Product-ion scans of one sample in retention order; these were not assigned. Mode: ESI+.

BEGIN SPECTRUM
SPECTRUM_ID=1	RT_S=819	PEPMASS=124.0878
|ProductMz|Relative intensity|
|---|---|
|83.0646|3|
|99.9742|1|
|124.0877|100|
END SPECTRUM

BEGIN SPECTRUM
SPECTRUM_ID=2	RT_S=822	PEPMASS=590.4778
|ProductMz|Relative intensity|
|---|---|
|81.0728|6|
|101.0738|4|
|142.9394|4|
|143.0843|3|
|149.1372|3|
|167.0730|3|
|209.1544|3|
|315.2820|4|
|352.2544|3|
|366.2706|3|
|423.2684|3|
|490.4268|3|
|511.2768|5|
|541.4761|5|
|548.2394|3|
|569.5013|6|
|587.4352|14|
|587.5008|36|
|587.5391|38|
|588.4092|4|
|588.5056|23|
|590.4769|100|
END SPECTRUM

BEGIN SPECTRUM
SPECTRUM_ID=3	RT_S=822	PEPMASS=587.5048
|ProductMz|Relative intensity|
|---|---|
|109.1031|6|
|119.0868|6|
|125.1300|7|
|177.1652|6|
|271.2407|8|
|273.2138|5|
|348.2492|6|
|361.2350|6|
|447.3579|7|
|474.3163|7|
|523.4513|5|
|541.4540|5|
|551.4774|6|
|568.5386|5|
|569.4149|5|
|569.4954|12|
|584.4265|7|
|584.5594|9|
|585.4802|26|
|585.5541|7|
|585.6160|7|
|587.5099|100|
END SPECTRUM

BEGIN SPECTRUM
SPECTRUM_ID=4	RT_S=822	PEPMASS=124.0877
|ProductMz|Relative intensity|
|---|---|
|83.0615|3|
|96.0431|1|
|108.0831|1|
|124.0877|100|
END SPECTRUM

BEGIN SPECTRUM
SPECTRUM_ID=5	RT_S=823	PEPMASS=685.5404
|ProductMz|Relative intensity|
|---|---|
|101.0731|7|
|102.1291|3|
|133.1064|2|
|136.1239|2|
|184.0717|2|
|282.2557|2|
|324.2148|5|
|337.1862|3|
|345.1910|2|
|384.2284|2|
|441.4253|2|
|515.2424|2|
|586.4487|3|
|609.4830|2|
|619.5344|2|
|631.4536|3|
|649.4694|3|
|682.5497|4|
|683.3431|2|
|683.3920|3|
|683.5314|18|
|685.5390|100|
END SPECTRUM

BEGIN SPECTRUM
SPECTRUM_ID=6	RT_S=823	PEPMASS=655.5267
|ProductMz|Relative intensity|
|---|---|
|152.0811|4|
|200.0739|4|
|216.9166|4|
|234.1557|6|
|258.1608|5|
|263.1611|5|
|291.9147|5|
|346.2433|6|
|348.2680|4|
|348.3420|4|
|485.3569|5|
|587.4304|4|
|588.9922|4|
|590.4731|8|
|592.8969|4|
|618.4559|5|
|634.6579|4|
|652.4912|5|
|653.2584|6|
|653.4166|7|
|653.5137|77|
|655.5323|100|
END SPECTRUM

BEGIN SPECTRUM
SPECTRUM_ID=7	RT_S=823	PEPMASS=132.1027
|ProductMz|Relative intensity|
|---|---|
|86.0991|45|
|90.9688|7|
|97.0096|5|
|116.9730|5|
|121.9701|9|
|123.9613|3|
|132.1029|100|
END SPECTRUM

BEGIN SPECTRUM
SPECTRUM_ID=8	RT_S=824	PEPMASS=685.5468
|ProductMz|Relative intensity|
|---|---|
|80.9498|2|
|101.0714|7|
|153.0516|2|
|238.1212|2|
|263.1696|3|
|267.1491|3|
|281.1308|2|
|324.1988|2|
|327.1957|2|
|362.3030|2|
|381.1934|2|
|409.3599|2|
|446.3641|2|
|586.4336|3|
|609.4841|2|
|631.4679|9|
|632.4637|2|
|648.3824|2|
|671.4566|2|
|681.7719|2|
|683.5190|18|
|685.5411|100|
END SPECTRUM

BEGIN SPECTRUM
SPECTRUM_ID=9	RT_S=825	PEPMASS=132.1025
|ProductMz|Relative intensity|
|---|---|
|86.0973|100|
|90.0541|3|
|99.1085|10|
|121.9688|13|
|123.9709|9|
|132.1022|81|
END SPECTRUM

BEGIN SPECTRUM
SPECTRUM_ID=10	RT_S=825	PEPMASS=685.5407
|ProductMz|Relative intensity|
|---|---|
|99.1192|2|
|106.0692|3|
|137.0948|2|
|179.1618|2|
|212.1443|2|
|241.1236|3|
|278.9415|3|
|322.9697|2|
|410.0883|2|
|445.3742|3|
|504.2626|2|
|560.5031|5|
|629.4615|4|
|631.4821|6|
|641.4404|2|
|645.4417|2|
|682.3954|3|
|682.5549|3|
|682.6664|3|
|683.4380|2|
|683.5193|19|
|685.5413|100|
END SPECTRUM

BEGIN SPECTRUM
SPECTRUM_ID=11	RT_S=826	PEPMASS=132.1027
|ProductMz|Relative intensity|
|---|---|
|86.0976|100|
|87.1004|8|
|111.0199|10|
|115.9677|5|
|121.9682|5|
|132.1004|59|
END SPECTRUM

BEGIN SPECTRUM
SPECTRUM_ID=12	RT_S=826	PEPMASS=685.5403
|ProductMz|Relative intensity|
|---|---|
|149.0944|4|
|223.1122|3|
|226.0405|4|
|263.1646|11|
|264.1695|3|
|265.2821|3|
|324.2016|4|
|331.1819|3|
|397.3703|3|
|419.2209|3|
|445.3666|3|
|508.5421|3|
|514.0063|3|
|560.3622|3|
|560.5096|7|
|562.2455|3|
|631.4865|5|
|632.4652|4|
|682.5130|3|
|683.4359|3|
|683.5259|29|
|685.5389|100|
END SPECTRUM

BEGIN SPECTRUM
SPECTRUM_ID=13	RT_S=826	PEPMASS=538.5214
|ProductMz|Relative intensity|
|---|---|
|98.1024|3|
|233.8040|3|
|252.2648|7|
|253.2732|4|
|256.2662|4|
|264.2687|100|
|265.0953|3|
|265.2317|5|
|265.2692|29|
|282.2783|21|
|283.2785|2|
|284.2907|3|
|489.7928|4|
|499.2783|2|
|502.5037|7|
|503.4991|5|
|520.5080|74|
|521.5134|23|
|522.5089|5|
|524.3458|3|
|535.4103|2|
|536.6091|17|
END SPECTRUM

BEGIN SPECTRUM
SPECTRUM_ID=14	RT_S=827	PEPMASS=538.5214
|ProductMz|Relative intensity|
|---|---|
|101.0735|3|
|121.1063|2|
|170.9889|3|
|236.2375|4|
|252.2706|12|
|264.2323|3|
|264.2693|85|
|265.0063|3|
|265.2701|18|
|282.2749|13|
|283.2858|4|
|300.2924|3|
|502.4955|8|
|503.5016|4|
|520.4502|6|
|520.5088|100|
|521.5162|32|
|522.5138|7|
|536.5392|3|
|536.5749|6|
|536.6178|18|
END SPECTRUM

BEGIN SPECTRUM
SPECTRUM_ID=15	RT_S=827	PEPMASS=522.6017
|ProductMz|Relative intensity|
|---|---|
|95.0868|2|
|142.9347|4|
|181.0730|2|
|195.9491|2|
|210.2227|2|
|242.1611|2|
|252.2669|4|
|254.2825|2|
|264.2711|17|
|265.2636|4|
|268.3008|2|
|282.2819|6|
|300.9010|2|
|358.9774|3|
|361.3505|2|
|395.1430|2|
|461.1705|2|
|502.4896|4|
|519.2991|2|
|520.3260|2|
|520.5093|10|
|522.5989|100|
END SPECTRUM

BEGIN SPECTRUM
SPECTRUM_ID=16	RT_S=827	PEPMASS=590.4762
|ProductMz|Relative intensity|
|---|---|
|83.0869|8|
|137.0969|4|
|209.1643|3|
|224.1685|4|
|227.1747|4|
|231.2235|5|
|283.2429|3|
|316.2744|4|
|334.1208|4|
|403.3635|4|
|407.3388|4|
|429.3766|6|
|443.3700|4|
|475.3273|4|
|511.2811|5|
|523.4479|4|
|587.5048|46|
|587.5565|33|
|588.4377|6|
|588.5111|36|
|588.5507|28|
|590.4793|100|
END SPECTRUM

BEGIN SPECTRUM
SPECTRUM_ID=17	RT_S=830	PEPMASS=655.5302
|ProductMz|Relative intensity|
|---|---|
|80.9496|3|
|149.1314|3|
|229.1341|3|
|324.2038|2|
|326.2771|3|
|331.2626|3|
|346.2567|3|
|348.2730|7|
|356.2218|3|
|368.3954|3|
|428.7834|2|
|589.4669|5|
|612.2129|3|
|626.0230|3|
|643.1919|3|
|652.4943|2|
|652.6083|5|
|652.9470|3|
|653.3434|4|
|653.4564|9|
|653.5139|58|
|655.5289|100|
END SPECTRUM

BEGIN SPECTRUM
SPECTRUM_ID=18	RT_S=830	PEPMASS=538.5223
|ProductMz|Relative intensity|
|---|---|
|135.0037|3|
|137.0564|3|
|183.0325|5|
|213.2484|4|
|252.2720|10|
|264.2690|100|
|265.2713|13|
|266.2716|5|
|274.8140|6|
|282.2737|12|
|283.2870|6|
|371.1265|4|
|381.8035|7|
|453.0042|4|
|503.5032|3|
|520.5079|40|
|521.5238|9|
|522.5102|7|
|536.3449|5|
|536.5345|3|
|536.5687|5|
|536.6146|10|
END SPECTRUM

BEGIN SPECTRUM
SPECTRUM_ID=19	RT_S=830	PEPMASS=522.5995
|ProductMz|Relative intensity|
|---|---|
|90.9741|2|
|120.9855|2|
|158.9674|2|
|164.9118|2|
|165.0163|2|
|255.2900|2|
|262.0879|2|
|264.2674|13|
|265.2657|2|
|268.2614|2|
|270.3202|4|
|289.2472|2|
|317.2968|2|
|349.1584|2|
|352.6765|3|
|354.9874|2|
|516.4677|2|
|519.5255|2|
|519.8242|2|
|520.4706|4|
|520.5287|4|
|522.6000|100|
END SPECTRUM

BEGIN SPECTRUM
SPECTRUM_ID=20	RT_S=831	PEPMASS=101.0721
|ProductMz|Relative intensity|
|---|---|
|75.1478|4|
|101.0723|100|
END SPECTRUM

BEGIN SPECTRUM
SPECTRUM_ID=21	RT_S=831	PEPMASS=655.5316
|ProductMz|Relative intensity|
|---|---|
|149.1402|3|
|189.1211|3|
|190.1016|3|
|213.0907|3|
|224.1329|3|
|224.8633|3|
|237.1319|3|
|247.1662|4|
|324.2125|4|
|324.9798|3|
|326.2731|3|
|346.2460|5|
|347.2571|4|
|356.3192|3|
|380.1964|3|
|586.5195|4|
|589.4556|3|
|589.4885|6|
|647.2852|4|
|653.5148|81|
|653.9649|5|
|655.5278|100|
END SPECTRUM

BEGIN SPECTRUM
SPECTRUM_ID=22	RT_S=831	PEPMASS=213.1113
|ProductMz|Relative intensity|
|---|---|
|128.1402|9|
|129.0521|12|
|157.0694|8|
|173.0954|7|
|175.1108|9|
|213.1140|100|
END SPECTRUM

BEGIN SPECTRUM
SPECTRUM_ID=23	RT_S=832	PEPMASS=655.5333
|ProductMz|Relative intensity|
|---|---|
|137.0265|3|
|137.1346|2|
|170.9952|3|
|173.8964|4|
|179.0990|3|
|223.1273|5|
|233.0620|3|
|275.1660|3|
|289.1826|4|
|320.2132|3|
|322.1360|3|
|324.1875|4|
|330.2470|6|
|346.2424|7|
|586.5120|11|
|589.4589|4|
|590.4641|3|
|634.5573|5|
|652.3998|3|
|653.5144|65|
|653.9600|4|
|655.5303|100|
END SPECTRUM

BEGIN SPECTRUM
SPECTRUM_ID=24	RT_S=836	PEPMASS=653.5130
|ProductMz|Relative intensity|
|---|---|
|148.0827|3|
|158.9621|3|
|170.0922|3|
|194.1285|7|
|224.1521|3|
|236.1358|4|
|250.9358|3|
|259.1979|4|
|288.1936|3|
|305.9772|4|
|307.2527|3|
|316.8427|3|
|346.2468|7|
|348.2706|3|
|374.6983|3|
|398.8885|3|
|585.9329|3|
|586.5233|4|
|589.4500|9|
|590.4698|4|
|651.4912|7|
|653.5149|100|
END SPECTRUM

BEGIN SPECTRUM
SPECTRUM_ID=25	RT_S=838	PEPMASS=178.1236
|ProductMz|Relative intensity|
|---|---|
|119.0518|10|
|133.0683|13|
|135.9286|15|
|160.1162|14|
|178.1239|100|
END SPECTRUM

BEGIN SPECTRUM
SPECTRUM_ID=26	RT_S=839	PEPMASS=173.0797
|ProductMz|Relative intensity|
|---|---|
|87.0457|12|
|117.0599|6|
|130.0363|9|
|131.0587|5|
|173.0765|100|
END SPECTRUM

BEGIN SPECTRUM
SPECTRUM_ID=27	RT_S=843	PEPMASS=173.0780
|ProductMz|Relative intensity|
|---|---|
|101.0753|12|
|116.9718|4|
|130.0585|9|
|173.0797|100|
END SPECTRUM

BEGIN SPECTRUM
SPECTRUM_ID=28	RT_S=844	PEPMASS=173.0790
|ProductMz|Relative intensity|
|---|---|
|130.0604|5|
|173.0772|100|
END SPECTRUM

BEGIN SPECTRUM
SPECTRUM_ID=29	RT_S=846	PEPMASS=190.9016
|ProductMz|Relative intensity|
|---|---|
|83.0898|82|
|104.0095|82|
|125.0715|43|
|147.1008|54|
|152.0789|96|
|164.9274|100|
|165.0993|86|
|174.1010|75|
END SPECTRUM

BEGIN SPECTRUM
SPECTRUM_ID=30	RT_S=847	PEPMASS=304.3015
|ProductMz|Relative intensity|
|---|---|
|90.9802|8|
|91.0582|18|
|138.9055|12|
|138.9781|9|
|170.0296|11|
|181.1320|11|
|197.1166|10|
|203.1116|10|
|212.1186|10|
|212.2280|9|
|243.0615|10|
|260.8898|7|
|261.1483|14|
|278.1471|11|
|302.3063|16|
|304.3008|100|
END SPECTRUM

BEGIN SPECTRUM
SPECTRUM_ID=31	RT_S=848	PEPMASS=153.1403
|ProductMz|Relative intensity|
|---|---|
|112.0864|5|
|112.9096|6|
|137.0813|6|
|153.1398|100|
END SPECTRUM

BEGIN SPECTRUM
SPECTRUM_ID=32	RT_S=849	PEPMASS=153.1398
|ProductMz|Relative intensity|
|---|---|
|111.0719|5|
|111.0950|11|
|123.0807|7|
|126.9672|6|
|153.1380|100|
END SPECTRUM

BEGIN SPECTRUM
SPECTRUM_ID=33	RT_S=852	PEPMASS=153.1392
|ProductMz|Relative intensity|
|---|---|
|95.0875|9|
|113.0893|9|
|125.1081|10|
|137.1094|6|
|153.1391|100|
END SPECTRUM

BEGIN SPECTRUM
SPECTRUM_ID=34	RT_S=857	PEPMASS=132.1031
|ProductMz|Relative intensity|
|---|---|
|86.0985|74|
|90.9758|6|
|111.0240|7|
|120.0262|7|
|121.9662|5|
|132.1021|100|
END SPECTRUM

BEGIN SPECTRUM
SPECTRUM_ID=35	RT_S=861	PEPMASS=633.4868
|ProductMz|Relative intensity|
|---|---|
|124.0907|4|
|191.0142|3|
|226.9497|6|
|239.7446|4|
|241.1125|4|
|267.1331|9|
|323.1985|4|
|324.2077|5|
|332.2576|4|
|336.3297|3|
|430.9062|5|
|492.9670|4|
|543.8008|4|
|565.4495|8|
|566.4636|4|
|589.3228|5|
|592.4728|3|
|626.8170|4|
|629.6616|3|
|631.4467|19|
|631.5326|6|
|633.4826|100|
END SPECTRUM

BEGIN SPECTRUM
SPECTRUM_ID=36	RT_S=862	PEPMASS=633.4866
|ProductMz|Relative intensity|
|---|---|
|90.9792|3|
|101.0723|4|
|126.1019|5|
|158.9652|4|
|163.0029|4|
|226.9493|15|
|240.1739|4|
|254.1291|3|
|267.1335|7|
|270.1467|4|
|324.1999|12|
|379.2617|4|
|529.4373|3|
|554.3630|4|
|565.4621|10|
|566.3174|3|
|593.2558|4|
|614.5131|4|
|630.5140|5|
|631.4670|6|
|631.5293|8|
|633.4876|100|
END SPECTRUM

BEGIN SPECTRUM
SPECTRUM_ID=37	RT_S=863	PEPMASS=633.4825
|ProductMz|Relative intensity|
|---|---|
|116.9922|3|
|145.0227|3|
|158.9745|4|
|174.0631|5|
|202.1006|4|
|227.1022|6|
|229.9973|4|
|241.0072|4|
|241.1254|6|
|267.1385|5|
|324.2054|8|
|325.1885|5|
|327.2238|6|
|388.8888|4|
|564.7289|4|
|565.4484|6|
|630.5074|6|
|630.9511|4|
|631.4363|7|
|631.4731|15|
|631.5372|4|
|633.4877|100|
END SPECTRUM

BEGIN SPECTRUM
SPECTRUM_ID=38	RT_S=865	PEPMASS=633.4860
|ProductMz|Relative intensity|
|---|---|
|101.0659|3|
|159.1149|4|
|202.1527|4|
|226.9625|5|
|227.1048|6|
|255.1388|4|
|267.1362|11|
|293.9783|3|
|300.9846|3|
|315.1871|4|
|324.2029|12|
|399.0499|5|
|430.9105|4|
|473.3820|5|
|477.7178|3|
|564.5245|5|
|565.4548|12|
|615.5219|4|
|630.5203|7|
|631.4513|15|
|631.5263|7|
|633.4825|100|
END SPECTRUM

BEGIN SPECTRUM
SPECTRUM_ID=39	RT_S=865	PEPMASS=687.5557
|ProductMz|Relative intensity|
|---|---|
|130.1196|2|
|137.0562|3|
|158.9682|2|
|191.1327|2|
|191.1791|2|
|195.1015|3|
|265.1694|2|
|279.2332|2|
|514.2775|2|
|548.4267|2|
|587.4715|2|
|588.4738|3|
|608.5438|3|
|613.5206|2|
|633.4928|6|
|640.4486|3|
|682.4335|3|
|684.5615|10|
|685.4551|5|
|685.5516|7|
|685.8475|2|
|687.5550|100|
END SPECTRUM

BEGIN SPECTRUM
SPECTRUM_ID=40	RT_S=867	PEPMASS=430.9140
|ProductMz|Relative intensity|
|---|---|
|85.1048|9|
|90.9789|29|
|149.1093|10|
|158.9602|15|
|159.1157|8|
|168.1151|15|
|175.1342|11|
|184.8967|16|
|216.9206|9|
|226.9525|100|
|260.1360|8|
|267.0525|8|
|275.1896|9|
|293.9234|10|
|296.0127|9|
|296.8669|11|
|362.9215|8|
|383.3413|11|
|428.3893|17|
|429.2294|11|
|429.2797|32|
|429.3836|12|
END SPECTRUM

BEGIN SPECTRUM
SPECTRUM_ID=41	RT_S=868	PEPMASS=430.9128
|ProductMz|Relative intensity|
|---|---|
|90.9763|13|
|134.9945|7|
|158.9622|20|
|162.9980|7|
|191.8987|8|
|205.1186|7|
|216.9225|10|
|226.9505|100|
|227.9616|9|
|228.9529|9|
|230.9129|8|
|233.1496|8|
|235.1661|6|
|238.9451|8|
|294.9355|9|
|320.8626|8|
|370.0037|12|
|375.2104|6|
|376.0314|7|
|428.3069|7|
|429.3185|30|
|429.3785|13|
END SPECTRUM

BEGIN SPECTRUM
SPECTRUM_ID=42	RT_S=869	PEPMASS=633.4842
|ProductMz|Relative intensity|
|---|---|
|101.0694|4|
|158.9487|3|
|173.0548|5|
|226.9490|10|
|227.1049|7|
|241.1238|6|
|267.1345|3|
|324.2023|9|
|324.8573|3|
|420.8199|3|
|430.9011|4|
|458.6950|4|
|466.9137|4|
|474.3180|3|
|565.4534|5|
|629.5135|3|
|630.9754|3|
|631.4540|6|
|631.4919|5|
|631.5240|7|
|631.9429|3|
|633.4857|100|
END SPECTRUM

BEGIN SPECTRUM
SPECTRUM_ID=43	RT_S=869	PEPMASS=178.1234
|ProductMz|Relative intensity|
|---|---|
|119.0466|18|
|124.1008|9|
|178.1237|100|
END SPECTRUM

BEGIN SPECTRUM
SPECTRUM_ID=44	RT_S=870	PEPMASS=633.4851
|ProductMz|Relative intensity|
|---|---|
|101.0717|5|
|107.9706|4|
|118.9710|3|
|134.0221|3|
|158.9642|7|
|187.0633|3|
|226.9520|11|
|227.1021|5|
|228.1159|3|
|229.1469|3|
|241.1190|4|
|267.1334|5|
|302.0016|3|
|324.2038|6|
|326.2231|5|
|537.5383|3|
|565.4495|3|
|630.5493|3|
|631.4075|5|
|631.4713|6|
|631.5394|5|
|633.4904|100|
END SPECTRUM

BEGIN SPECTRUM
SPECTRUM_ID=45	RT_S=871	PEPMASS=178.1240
|ProductMz|Relative intensity|
|---|---|
|119.0502|18|
|136.1055|7|
|137.1045|6|
|138.1015|8|
|141.0704|8|
|149.0706|6|
|162.0821|5|
|178.1234|100|
END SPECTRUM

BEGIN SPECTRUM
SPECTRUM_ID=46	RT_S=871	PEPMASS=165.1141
|ProductMz|Relative intensity|
|---|---|
|83.0618|11|
|105.0057|6|
|114.1116|14|
|119.9774|12|
|124.0850|30|
|148.0843|35|
|150.9875|10|
|165.1143|100|
END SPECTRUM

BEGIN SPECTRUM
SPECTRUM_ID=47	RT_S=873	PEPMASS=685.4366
|ProductMz|Relative intensity|
|---|---|
|166.0874|2|
|175.1088|2|
|208.0530|2|
|226.9467|2|
|252.0493|2|
|263.1599|2|
|332.8333|2|
|383.2719|2|
|446.7747|2|
|451.2550|3|
|467.3094|2|
|467.7667|2|
|546.2905|2|
|587.4575|3|
|636.9933|2|
|646.8719|2|
|675.9090|3|
|679.8078|2|
|682.5417|3|
|683.4274|4|
|683.5597|7|
|685.4384|100|
END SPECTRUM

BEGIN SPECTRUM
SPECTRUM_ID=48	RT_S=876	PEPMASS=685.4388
|ProductMz|Relative intensity|
|---|---|
|88.0777|2|
|174.9541|2|
|200.1131|2|
|226.9510|2|
|247.0539|2|
|247.1581|2|
|301.2164|2|
|322.2244|2|
|378.8931|2|
|379.9176|2|
|414.7608|2|
|420.8547|2|
|430.9200|2|
|467.2988|2|
|480.8389|3|
|572.0568|3|
|592.8005|2|
|635.8596|2|
|663.6942|2|
|683.5411|3|
|683.5795|3|
|685.4362|100|
END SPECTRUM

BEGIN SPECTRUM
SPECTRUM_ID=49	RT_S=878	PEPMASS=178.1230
|ProductMz|Relative intensity|
|---|---|
|119.0493|13|
|120.0873|2|
|124.0907|2|
|162.1085|1|
|178.1248|100|
END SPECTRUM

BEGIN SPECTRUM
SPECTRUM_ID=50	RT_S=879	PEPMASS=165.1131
|ProductMz|Relative intensity|
|---|---|
|82.0674|6|
|83.0629|8|
|84.0838|4|
|106.0637|5|
|107.0638|8|
|110.0613|7|
|120.0830|13|
|122.9388|6|
|124.0870|14|
|125.0799|6|
|143.9583|5|
|147.0906|10|
|148.0879|15|
|165.1118|100|
END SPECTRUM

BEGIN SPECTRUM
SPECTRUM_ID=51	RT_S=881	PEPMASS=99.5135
|ProductMz|Relative intensity|
|---|---|
|74.9386|4|
|78.9985|4|
|79.0213|4|
|79.9987|5|
|87.0061|3|
|88.0054|22|
|89.9423|4|
|90.0037|5|
|96.0101|3|
|97.0111|100|
|97.1192|4|
|98.0081|19|
END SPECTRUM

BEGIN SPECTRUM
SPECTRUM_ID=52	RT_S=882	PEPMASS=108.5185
|ProductMz|Relative intensity|
|---|---|
|79.0033|16|
|80.9405|5|
|84.0021|12|
|84.9594|13|
|86.9854|10|
|87.0065|71|
|90.9484|9|
|95.0088|8|
|96.0106|80|
|97.0105|11|
|97.0394|11|
|97.0719|10|
|97.9512|7|
|98.0145|100|
|99.9482|9|
|105.0144|21|
|106.0155|20|
END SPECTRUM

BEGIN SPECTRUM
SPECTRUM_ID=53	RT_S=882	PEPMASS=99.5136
|ProductMz|Relative intensity|
|---|---|
|74.9401|4|
|79.0016|11|
|80.0024|3|
|87.0053|11|
|88.0069|54|
|89.0027|5|
|90.0070|2|
|91.0103|2|
|92.9479|4|
|96.0112|12|
|97.0110|100|
|98.0087|17|
END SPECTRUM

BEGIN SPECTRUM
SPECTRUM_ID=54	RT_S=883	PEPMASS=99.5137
|ProductMz|Relative intensity|
|---|---|
|78.0013|4|
|79.0001|6|
|87.0058|36|
|88.0057|46|
|89.0076|4|
|91.0060|2|
|92.0072|2|
|92.9484|2|
|96.0113|30|
|96.1180|2|
|97.0110|100|
|98.0084|13|
END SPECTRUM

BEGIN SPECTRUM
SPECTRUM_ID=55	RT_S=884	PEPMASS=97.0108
|ProductMz|Relative intensity|
|---|---|
|77.9999|31|
|87.0059|100|
|90.9557|24|
END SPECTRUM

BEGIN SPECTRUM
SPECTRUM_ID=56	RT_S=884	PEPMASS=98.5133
|ProductMz|Relative intensity|
|---|---|
|78.0002|8|
|86.0087|4|
|87.0062|100|
|88.0057|11|
|88.9561|2|
|88.9992|2|
|90.0075|3|
|90.9507|5|
|95.0132|4|
|96.0106|96|
|96.8996|2|
|97.0113|34|
END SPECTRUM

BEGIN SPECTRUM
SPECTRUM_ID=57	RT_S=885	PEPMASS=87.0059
|ProductMz|Relative intensity|
|---|---|
|77.0036|100|
|84.0164|30|
END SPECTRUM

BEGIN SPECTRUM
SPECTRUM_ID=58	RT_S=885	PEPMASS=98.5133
|ProductMz|Relative intensity|
|---|---|
|78.0008|4|
|86.0100|7|
|87.0061|100|
|87.0446|3|
|88.0058|5|
|90.9484|10|
|95.0123|9|
|96.0111|99|
|97.0103|14|
END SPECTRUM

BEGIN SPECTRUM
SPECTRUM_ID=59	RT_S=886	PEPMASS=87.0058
|ProductMz|Relative intensity|
|---|---|
|77.0028|100|
|87.0082|57|
END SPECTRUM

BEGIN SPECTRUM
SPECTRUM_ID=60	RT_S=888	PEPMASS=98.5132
|ProductMz|Relative intensity|
|---|---|
|78.0016|9|
|86.0082|5|
|87.0058|100|
|88.0077|4|
|90.9492|4|
|96.0107|95|
|97.0093|4|
END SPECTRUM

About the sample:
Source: Mus musculus
Instrument: maXis
Study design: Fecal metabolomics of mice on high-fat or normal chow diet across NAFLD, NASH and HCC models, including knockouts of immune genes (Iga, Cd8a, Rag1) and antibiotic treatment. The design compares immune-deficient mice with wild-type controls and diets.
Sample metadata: time: 5 months; method: reverse phase C18, ESI positive, maXis Impact HD; extract: ethanol-water (9:1); material: feces; health: NASH driven HCC, TGFbRflox/flox; strain: FVB; treatment: high-fat diet; antibiotics: none
Project: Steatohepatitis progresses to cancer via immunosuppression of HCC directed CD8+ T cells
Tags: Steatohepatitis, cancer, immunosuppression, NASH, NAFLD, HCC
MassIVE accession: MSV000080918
